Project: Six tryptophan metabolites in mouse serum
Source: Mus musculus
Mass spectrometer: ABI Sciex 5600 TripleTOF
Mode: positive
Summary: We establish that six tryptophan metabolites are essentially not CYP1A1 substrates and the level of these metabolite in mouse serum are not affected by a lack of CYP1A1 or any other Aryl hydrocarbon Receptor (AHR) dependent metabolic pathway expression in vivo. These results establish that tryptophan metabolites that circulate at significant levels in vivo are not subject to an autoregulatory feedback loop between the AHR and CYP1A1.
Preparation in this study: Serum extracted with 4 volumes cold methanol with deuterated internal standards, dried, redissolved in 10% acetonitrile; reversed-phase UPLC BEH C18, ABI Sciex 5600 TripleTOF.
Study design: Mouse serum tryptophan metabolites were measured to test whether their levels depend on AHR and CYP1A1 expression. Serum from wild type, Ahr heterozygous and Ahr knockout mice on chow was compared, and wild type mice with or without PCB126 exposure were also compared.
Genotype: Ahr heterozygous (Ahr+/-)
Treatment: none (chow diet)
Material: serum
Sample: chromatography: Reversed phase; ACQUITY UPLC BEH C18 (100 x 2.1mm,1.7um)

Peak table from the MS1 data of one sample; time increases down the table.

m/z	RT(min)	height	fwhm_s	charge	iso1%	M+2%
133.927	4.06	1.5e2	10	-	-	-
361.236	4.06	1.1e2	31	-	-	-
157.083	4.10	9.7e2	13	-	-	-
225.073	4.10	3.3e2	13	-	-	-
114.091	4.10	3.3e2	10	-	-	-
171.100	4.10	1.9e2	13	-	-	-
190.932	4.10	1.5e2	62	-	-	-
286.139	4.10	1.5e2	28	-	-	-
820.872	4.10	1.2e2	26	-	-	-
241.105	4.10	8.5e1	16	-	-	-
182.961	4.10	7.4e1	28	-	-	-
275.160	4.10	6.9e1	23	-	-	-
128.970	4.10	5.0e1	57	-	-	-
146.060	4.19	2.8e2	13	-	-	-
335.122	4.19	2.0e2	31	-	-	-
235.106	4.19	2.0e2	18	-	-	-
347.039	4.23	9.8e2	8	-	-	-
141.090	4.23	8.6e2	16	-	-	-
95.085	4.23	6.2e2	8	-	-	-
356.993	4.23	4.8e2	10	-	-	-
140.068	4.23	4.8e2	23	-	-	-
245.099	4.23	4.2e2	16	-	-	-
243.059	4.23	3.0e2	13	-	-	-
313.142	4.28	2.7e2	28	-	-	-
392.288	4.28	2.7e2	16	-	-	-
244.153	4.28	1.8e2	13	-	-	-
308.089	4.28	1.3e2	31	-	-	-
235.169	4.28	1.2e2	23	-	-	-
98.961	4.28	9.2e1	47	-	-	-
110.960	4.28	4.7e1	16	-	-	-
114.091	4.32	5.5e2	10	-	-	-
283.112	4.32	1.3e2	21	-	-	-
257.146	4.32	1.0e2	41	-	-	-
177.948	4.32	9.8e1	54	-	-	-
84.959	4.32	6.4e1	52	-	-	-
299.044	4.36	5.8e2	13	-	-	-
127.075	4.36	3.1e2	10	-	-	-
81.070	4.36	2.8e2	18	-	-	-
245.081	4.36	2.2e2	8	-	-	-
336.132	4.36	2.1e2	16	-	-	-
413.266	4.36	1.6e2	88	-	-	-
215.090	4.36	1.5e2	28	-	-	-
164.923	4.36	9.4e1	13	-	-	-
115.964	4.36	8.0e1	52	-	-	-
145.049	4.36	4.8e1	44	-	-	-
285.028	4.40	5.6e2	13	-	-	-
201.109	4.40	4.1e2	13	-	-	-
185.115	4.40	1.5e2	18	-	-	-
310.113	4.40	1.4e2	18	-	-	-
197.079	4.40	1.3e2	34	-	-	-
385.608	4.40	1.1e2	26	-	-	-
123.964	4.40	7.7e1	21	-	-	-
218.969	4.45	7.4e2	13	-	-	-
358.200	4.45	2.5e2	18	-	-	-
338.920	4.45	2.3e2	18	-	-	-
269.952	4.45	2.0e2	10	-	-	-
155.107	4.45	1.8e2	8	-	-	-
310.979	4.45	1.7e2	16	-	-	-
253.979	4.45	1.7e2	13	-	-	-
279.093	4.45	1.6e2	44	-	-	-
270.890	4.45	1.6e2	18	-	-	-
183.100	4.45	1.5e2	8	-	-	-
234.947	4.45	1.3e2	21	-	-	-
165.970	4.45	1.0e2	16	-	-	-
301.137	4.45	9.2e1	18	-	-	-
56.156	4.45	7.1e1	23	-	-	-
82.996	4.49	1.5e2	246	-	-	-
55.011	4.49	1.5e2	13	-	-	-
420.181	4.49	7.5e1	23	-	-	-
120.080	4.49	5.6e1	23	-	-	-
211.094	4.53	1.0e3	13	-	-	-
153.091	4.53	4.9e2	10	-	-	-
171.100	4.53	1.8e2	16	-	-	-
212.095	4.53	1.3e2	28	-	-	-
261.130	4.53	1.2e2	39	-	-	-
135.079	4.53	1.1e2	10	-	-	-
393.295	4.53	8.6e1	52	-	-	-
77.342	4.53	6.6e1	26	-	-	-
492.200	4.58	3.6e2	8	-	-	-
62.865	4.58	6.9e1	18	-	-	-
149.023	4.62	1.5e2	44	-	-	-
154.966	4.62	5.7e1	41	-	-	-
68.011	4.66	9.5e2	544	-	-	-
390.187	4.66	5.7e2	10	-	-	-
259.116	4.66	1.6e2	10	-	-	-
229.104	4.66	1.5e2	16	-	-	-
515.283	4.66	1.1e2	13	-	-	-
71.929	4.66	1.0e2	186	-	-	-
126.962	4.66	6.4e1	31	-	-	-
142.959	4.66	4.8e1	18	-	-	-
307.584	4.71	6.4e1	21	-	-	-
182.079	4.75	3.5e2	10	-	-	-
137.095	4.75	1.7e2	16	-	-	-
55.007	4.75	1.6e2	62	-	-	-
81.937	4.75	7.7e1	78	-	-	-
241.108	4.75	6.9e1	10	-	-	-
125.059	4.84	1.0e3	13	-	-	-
332.095	4.84	1.0e2	122	-	-	-
308.090	4.84	7.7e1	21	-	-	-
205.091	4.84	5.8e1	13	-	-	-
